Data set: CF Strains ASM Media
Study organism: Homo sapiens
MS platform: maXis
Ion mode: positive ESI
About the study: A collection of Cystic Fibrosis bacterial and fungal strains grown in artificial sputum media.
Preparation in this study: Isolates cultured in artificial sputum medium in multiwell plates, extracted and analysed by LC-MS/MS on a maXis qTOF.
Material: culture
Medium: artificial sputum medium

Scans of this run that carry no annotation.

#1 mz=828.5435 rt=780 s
77.077(7)
124.090(12)
162.105(7)
165.114(50)
165.152(7)
166.098(100)
168.102(8)
169.135(8)
197.081(6)
264.263(7)
281.055(6)
355.077(10)
392.355(7)
479.690(6)
685.430(8)
686.430(16)
686.577(8)
687.431(6)

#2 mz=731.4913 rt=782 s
87.045(4)
115.114(4)
117.089(3)
184.073(13)
216.927(3)
255.176(3)
282.279(3)
500.495(3)
660.575(5)
663.440(5)
685.437(3)
686.437(100)
687.283(3)
687.369(6)
687.441(87)
687.553(4)
688.446(19)
689.448(6)

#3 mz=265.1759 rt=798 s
78.988(12)
83.065(15)
107.060(26)
115.967(10)
124.087(14)
133.056(6)
147.008(7)
148.087(100)
165.068(11)
165.112(13)
169.896(8)
176.082(11)
207.127(21)
209.132(8)

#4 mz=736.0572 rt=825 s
115.040(10)
377.022(10)
415.342(10)
533.289(9)
535.417(10)
535.743(10)
560.026(9)
592.776(9)
595.741(11)
602.797(14)
608.389(10)
622.019(13)
644.007(100)
645.018(35)
686.687(10)
686.802(9)
688.851(10)
693.381(11)
